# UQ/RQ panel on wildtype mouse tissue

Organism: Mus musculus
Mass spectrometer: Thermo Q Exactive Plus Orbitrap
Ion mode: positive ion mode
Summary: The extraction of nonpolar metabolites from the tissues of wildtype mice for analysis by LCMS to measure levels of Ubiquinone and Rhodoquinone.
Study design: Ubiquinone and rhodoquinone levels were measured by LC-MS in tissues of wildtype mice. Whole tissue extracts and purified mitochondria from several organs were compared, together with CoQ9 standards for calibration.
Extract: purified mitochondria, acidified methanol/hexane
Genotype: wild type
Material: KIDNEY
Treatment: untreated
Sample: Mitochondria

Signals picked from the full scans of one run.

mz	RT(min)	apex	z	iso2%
760.600	4.01	1.2e5	-	-
976.774	4.01	1.0e5	1	-
848.615	4.01	7.3e4	-	-
864.610	4.01	6.0e4	-	-
635.463	4.01	5.7e4	-	-
787.607	4.01	5.2e4	-	-
886.727	4.02	1.5e5	-	-
949.753	4.02	7.6e4	-	-
726.540	4.02	6.9e4	-	-
685.391	4.02	5.7e4	-	-
847.698	4.02	5.5e4	-	-
717.550	4.02	5.0e4	-	-
951.762	4.03	9.8e4	-	-
882.594	4.03	4.1e4	-	-
639.394	4.03	4.0e4	-	-
658.505	4.04	5.5e4	-	-
786.611	4.05	1.5e5	-	-
748.521	4.05	1.3e5	-	-
750.527	4.05	1.3e5	-	-
975.754	4.05	7.2e4	-	-
903.748	4.05	6.3e4	-	-
859.597	4.05	4.7e4	-	-
938.452	4.05	3.8e4	-	-
617.380	4.05	3.6e4	-	-
731.577	4.06	8.7e4	-	-
682.636	4.06	7.1e4	-	-
679.477	4.06	6.6e4	1	-
671.497	4.06	5.3e4	-	-
842.597	4.06	4.3e4	-	-
839.620	4.06	4.2e4	-	-
849.626	4.06	3.9e4	-	-
747.505	4.07	1.4e5	-	-
858.748	4.07	9.5e4	-	-
645.488	4.07	6.8e4	-	-
760.478	4.07	6.0e4	-	-
606.463	4.07	4.4e4	-	-
824.594	4.07	3.7e4	-	-
802.589	4.08	5.0e4	-	-
862.633	4.08	3.7e4	-	-
892.652	4.08	3.6e4	-	-
688.514	4.09	1.3e5	-	-
696.507	4.09	6.6e4	-	-
694.017	4.09	5.8e4	-	-
842.586	4.09	4.7e4	-	-
692.518	4.09	4.7e4	-	-
721.507	4.09	4.0e4	-	-
623.954	4.09	3.9e4	-	-
856.706	4.09	3.9e4	-	-
678.478	4.10	1.5e5	1	-
642.514	4.10	1.4e5	-	-
686.541	4.10	1.0e5	-	-
635.468	4.10	9.1e4	-	-
800.562	4.10	6.0e4	-	-
840.530	4.10	6.0e4	-	-
775.559	4.10	5.5e4	-	-
698.552	4.10	5.1e4	-	-
667.475	4.10	4.2e4	-	-
647.504	4.11	1.6e5	-	-
648.487	4.11	1.5e5	-	-
615.462	4.11	7.9e4	-	-
759.565	4.11	7.6e4	-	-
964.726	4.11	6.1e4	-	-
688.205	4.11	4.8e4	-	-
608.471	4.11	4.2e4	-	-
604.382	4.11	4.0e4	-	-
716.548	4.12	1.6e5	1	-
600.469	4.12	1.1e5	-	-
601.444	4.12	9.4e4	2	-
693.527	4.12	9.0e4	1	-
868.640	4.12	7.8e4	-	-
645.480	4.12	7.4e4	-	-
626.502	4.12	5.2e4	-	-
923.744	4.12	4.0e4	-	-
637.970	4.12	3.5e4	-	-
648.387	4.13	1.7e5	1	-
644.498	4.13	1.4e5	-	-
658.503	4.13	1.2e5	-	-
610.624	4.13	1.1e5	-	-
621.439	4.13	9.7e4	-	-
616.462	4.13	9.1e4	-	-
878.500	4.13	8.2e4	-	-
660.491	4.13	7.4e4	-	-
778.211	4.13	7.3e4	-	-
676.422	4.13	7.0e4	-	-
659.487	4.13	6.7e4	-	-
795.584	4.13	6.3e4	-	-
862.651	4.13	5.1e4	-	-
674.499	4.13	5.1e4	-	-
606.972	4.13	4.6e4	2	-
666.456	4.13	3.9e4	-	-
960.702	4.14	1.4e5	1	-
689.516	4.14	7.0e4	-	-
644.599	4.14	6.4e4	1	-
710.496	4.14	4.3e4	-	-
742.550	4.15	6.1e4	1	-
687.547	4.15	5.7e4	-	-
637.466	4.15	4.9e4	-	-
894.657	4.15	4.3e4	-	-
906.535	4.16	1.1e5	-	-
606.472	4.16	8.2e4	1	-
611.628	4.16	5.1e4	-	-
646.473	4.16	4.6e4	-	-
982.680	4.16	4.4e4	1	-
630.476	4.16	3.8e4	-	-
686.532	4.17	1.5e5	-	-
751.562	4.17	9.4e4	2	-
876.659	4.17	7.8e4	-	-
694.027	4.17	7.1e4	-	-
629.499	4.17	6.1e4	-	-
665.001	4.17	5.9e4	-	-
602.459	4.17	5.5e4	-	-
877.676	4.17	3.6e4	-	-
700.547	4.18	1.1e5	1	-
612.507	4.18	1.1e5	1	-
635.479	4.18	9.0e4	-	-
920.691	4.18	8.9e4	1	-
867.648	4.18	6.9e4	-	-
936.556	4.18	6.3e4	-	-
619.960	4.18	5.6e4	-	-
670.519	4.18	5.6e4	-	-
635.989	4.18	5.2e4	2	-
839.629	4.18	5.1e4	-	-
928.231	4.18	4.6e4	-	-
952.715	4.19	1.4e5	1	-
704.516	4.19	6.2e4	-	-
628.604	4.19	6.1e4	-	-
781.088	4.19	5.4e4	-	-
772.600	4.19	5.2e4	-	-
625.391	4.19	4.8e4	-	-
855.572	4.19	3.7e4	-	-
731.421	4.19	3.7e4	-	-
632.634	4.19	3.5e4	1	-
966.687	4.20	1.6e5	1	54
677.501	4.20	1.2e5	2	-
693.540	4.20	7.8e4	-	-
904.700	4.20	6.2e4	1	-
649.493	4.20	6.0e4	-	-
723.535	4.20	5.6e4	-	-
687.539	4.20	5.5e4	-	-
810.109	4.20	5.0e4	-	-
803.590	4.20	4.0e4	-	-
947.704	4.20	3.8e4	-	-
681.482	4.21	8.1e4	-	-
640.543	4.21	6.5e4	-	-
631.364	4.21	6.5e4	-	-
742.569	4.21	6.2e4	-	-
643.524	4.21	6.1e4	-	-
665.012	4.21	5.6e4	-	-
839.126	4.21	5.0e4	-	-
884.687	4.21	3.5e4	-	-
916.605	4.22	8.6e4	-	-
723.049	4.22	7.2e4	-	-
868.656	4.22	6.1e4	-	-
901.763	4.22	6.1e4	-	-
948.727	4.22	6.0e4	-	-
615.469	4.22	5.7e4	-	-
938.688	4.22	4.3e4	-	-
856.517	4.23	1.6e5	1	-
619.456	4.23	8.9e4	-	-
765.065	4.23	7.9e4	-	-
648.982	4.23	7.9e4	-	-
610.508	4.23	6.8e4	1	-
698.536	4.23	6.4e4	-	-
928.634	4.23	6.3e4	-	-
659.495	4.23	6.0e4	-	-
687.527	4.23	5.3e4	-	-
839.647	4.23	4.6e4	-	-
715.534	4.23	4.3e4	-	-
868.142	4.23	4.1e4	-	-
935.570	4.24	1.7e5	-	-
735.552	4.24	1.2e5	2	-
828.535	4.24	1.0e5	-	-
707.025	4.24	8.8e4	1	-
861.477	4.24	7.9e4	-	-
851.625	4.24	7.0e4	-	-
829.571	4.24	6.4e4	-	-
852.626	4.24	6.3e4	-	-
860.666	4.24	6.3e4	-	-
925.660	4.24	6.2e4	-	-
818.454	4.24	6.1e4	-	-
956.722	4.24	5.6e4	-	-
844.626	4.24	5.3e4	1	-
824.644	4.24	5.3e4	-	-
781.598	4.24	5.1e4	-	-
800.571	4.24	5.1e4	2	-
929.659	4.24	4.4e4	-	-
617.381	4.24	4.4e4	-	-
741.542	4.24	4.0e4	-	-
712.589	4.24	3.6e4	-	-
653.564	4.24	3.6e4	-	-
674.517	4.25	1.2e5	-	-
702.543	4.25	8.8e4	-	-
772.625	4.25	8.3e4	-	-
823.101	4.25	6.7e4	2	-
774.429	4.25	6.4e4	-	-
879.285	4.25	5.3e4	1	75
630.496	4.25	4.5e4	-	-
692.543	4.25	4.3e4	-	-
603.966	4.26	1.3e5	2	-
725.510	4.26	9.5e4	-	-
924.641	4.26	6.4e4	-	-
984.727	4.26	4.1e4	-	-
801.601	4.26	4.0e4	-	-
896.671	4.27	1.3e5	-	-
901.602	4.27	1.1e5	-	-
902.625	4.27	8.9e4	-	-
980.724	4.27	7.1e4	1	-
645.499	4.27	5.9e4	-	-
689.524	4.27	5.5e4	-	-
909.673	4.27	5.4e4	-	-
712.600	4.27	3.7e4	-	-
958.725	4.28	8.8e4	1	-
794.087	4.28	7.9e4	2	-
636.546	4.28	6.7e4	-	-
922.705	4.28	5.9e4	-	-
771.588	4.28	5.7e4	-	-
860.651	4.28	5.2e4	-	-
798.624	4.28	5.1e4	-	-
903.654	4.28	5.0e4	-	-
879.609	4.28	4.6e4	-	-
927.624	4.28	4.6e4	-	-
757.581	4.28	4.3e4	-	-
705.493	4.28	4.2e4	-	-
695.599	4.28	3.5e4	-	-
880.630	4.29	1.0e5	1	-
772.609	4.29	1.0e5	-	-
820.620	4.29	5.8e4	-	-
881.136	4.29	5.3e4	2	-
643.370	4.29	5.2e4	-	-
687.393	4.29	5.2e4	-	-
753.503	4.29	5.0e4	-	-
710.612	4.29	4.9e4	-	-
940.713	4.29	4.8e4	-	-
884.697	4.29	4.5e4	-	-
818.473	4.29	4.2e4	-	-
844.699	4.30	1.4e5	-	-
684.551	4.30	8.4e4	-	-
656.619	4.30	7.4e4	1	-
867.669	4.30	7.0e4	-	-
773.597	4.30	6.6e4	-	-
858.626	4.30	6.5e4	-	-
894.672	4.30	4.9e4	-	-
741.556	4.30	4.3e4	-	-
955.716	4.30	4.0e4	-	-
696.619	4.30	3.9e4	-	-
685.531	4.30	3.7e4	-	-
755.562	4.30	3.6e4	-	-
840.669	4.31	1.6e5	1	33
652.554	4.31	6.9e4	-	-
814.618	4.31	6.8e4	-	-
868.678	4.31	6.7e4	-	-
895.666	4.31	5.7e4	-	-
935.612	4.31	4.9e4	-	-
910.668	4.31	4.5e4	-	-
939.689	4.31	4.2e4	2	-
857.657	4.31	4.1e4	-	-
663.013	4.32	6.8e4	-	-
858.637	4.32	6.7e4	-	-
969.707	4.32	6.4e4	-	-
770.587	4.32	6.3e4	-	-
624.547	4.32	6.0e4	-	-
852.120	4.32	5.6e4	-	-
908.673	4.32	5.4e4	-	-
800.599	4.32	4.9e4	1	-
650.549	4.32	4.9e4	1	-
703.543	4.32	4.7e4	-	-
692.556	4.32	4.7e4	-	-
912.722	4.32	3.9e4	-	-
699.575	4.32	3.6e4	-	-
916.676	4.32	3.6e4	-	-
617.466	4.32	3.5e4	-	-
918.166	4.32	3.5e4	-	-
710.494	4.33	1.6e5	-	-
615.368	4.33	6.6e4	-	-
670.526	4.33	5.6e4	1	-
934.612	4.34	8.3e4	-	-
897.704	4.34	4.4e4	-	-
928.723	4.34	4.0e4	-	-
740.493	4.35	1.6e5	-	-
752.504	4.35	1.0e5	-	-
790.657	4.35	8.7e4	-	-
642.214	4.35	7.4e4	-	-
774.448	4.35	7.4e4	-	-
859.630	4.35	6.5e4	-	-
846.626	4.35	6.1e4	1	-
926.255	4.35	5.5e4	1	69
799.615	4.35	4.9e4	-	-
821.610	4.35	4.6e4	-	-
871.643	4.35	3.6e4	-	-
716.540	4.36	1.3e5	-	-
630.618	4.36	9.3e4	-	-
850.682	4.36	8.9e4	-	-
756.594	4.36	7.5e4	-	-
721.055	4.36	6.2e4	-	-
764.646	4.36	6.0e4	1	-
758.588	4.36	5.0e4	-	-
820.601	4.36	4.7e4	-	-
955.726	4.37	1.2e5	-	-
934.602	4.37	7.2e4	-	-
792.670	4.37	5.4e4	-	-
902.656	4.37	5.1e4	1	-
997.729	4.37	4.7e4	-	-
632.642	4.37	4.3e4	-	-
881.616	4.37	4.1e4	-	-
674.537	4.37	3.8e4	-	-
905.678	4.37	3.7e4	-	-
825.675	4.39	6.7e4	-	-
975.738	4.39	6.2e4	1	-
873.635	4.39	5.9e4	2	-
803.672	4.39	5.7e4	-	-
622.546	4.39	5.7e4	-	-
837.119	4.39	5.7e4	-	-
787.606	4.39	5.2e4	-	-
722.620	4.39	4.9e4	-	-
708.605	4.39	4.7e4	1	-
649.532	4.39	4.7e4	-	-
872.642	4.39	4.1e4	-	-
896.156	4.39	3.5e4	-	-
864.649	4.40	1.4e5	2	-
684.540	4.40	1.3e5	1	-
779.565	4.40	1.1e5	-	-
774.590	4.40	8.7e4	-	-
694.601	4.40	7.8e4	-	-
854.700	4.40	7.4e4	1	-
742.571	4.40	7.2e4	-	-
760.586	4.40	6.2e4	-	-
636.561	4.40	5.9e4	1	-
766.669	4.40	5.5e4	-	-
654.566	4.40	5.4e4	1	-
621.541	4.40	4.7e4	-	-
713.445	4.40	4.1e4	-	-
692.584	4.40	4.1e4	1	-
830.115	4.40	3.9e4	-	-
601.450	4.40	3.6e4	-	-
615.489	4.40	3.5e4	-	-
686.396	4.41	1.2e5	-	-
642.371	4.41	1.1e5	-	-
711.432	4.41	8.0e4	-	-
614.624	4.41	5.6e4	-	-
861.498	4.41	5.6e4	-	-
608.556	4.41	5.1e4	-	-
602.526	4.41	5.1e4	-	-
710.621	4.41	4.8e4	-	-
918.714	4.41	4.7e4	1	-
793.545	4.41	4.3e4	-	-
682.604	4.41	4.1e4	1	-
681.598	4.41	3.9e4	-	-
765.512	4.42	8.1e4	-	-
814.629	4.42	6.1e4	-	-
805.581	4.42	5.1e4	-	-
893.678	4.43	8.0e4	2	-
801.671	4.43	6.5e4	-	-
910.672	4.43	3.5e4	-	-
865.654	4.44	9.1e4	1	-
624.579	4.44	5.3e4	-	-
888.644	4.44	4.9e4	-	-
620.537	4.44	4.5e4	-	-
711.445	4.45	7.2e4	-	-
922.700	4.45	6.8e4	2	-
771.617	4.45	6.6e4	-	-
797.682	4.45	6.0e4	-	-
902.691	4.45	5.0e4	-	-
695.612	4.45	4.8e4	-	-
931.685	4.45	3.9e4	-	-
650.570	4.45	3.9e4	-	-
991.737	4.45	3.8e4	-	-
866.150	4.45	3.6e4	2	-
623.383	4.46	1.6e5	1	-
818.659	4.46	1.2e5	1	-
770.606	4.46	5.8e4	-	-
897.740	4.46	3.6e4	-	-
741.564	4.47	8.3e4	-	-
780.679	4.47	6.3e4	-	-
678.590	4.47	6.1e4	-	-
736.648	4.48	9.4e4	-	-
608.572	4.48	7.7e4	-	-
971.759	4.48	6.4e4	-	-
887.654	4.48	5.3e4	-	-
668.609	4.48	5.0e4	-	-
638.573	4.49	1.3e5	1	-
762.645	4.49	1.3e5	-	-
663.600	4.49	7.9e4	-	-
738.631	4.49	6.7e4	-	-
664.592	4.49	5.5e4	-	-
681.610	4.49	5.2e4	-	-
828.559	4.50	1.0e5	-	-
698.551	4.50	6.5e4	-	-
696.634	4.51	9.5e4	1	-
610.538	4.51	8.1e4	-	-
742.592	4.51	8.0e4	-	-
670.538	4.51	6.8e4	-	-
916.671	4.51	6.8e4	1	-
727.587	4.52	1.7e5	-	-
678.488	4.52	1.3e5	-	-
683.552	4.52	1.3e5	-	-
851.600	4.52	1.1e5	-	-
775.561	4.52	1.1e5	-	-
952.783	4.52	1.1e5	-	-
897.751	4.52	8.7e4	-	-
639.384	4.52	8.3e4	-	-
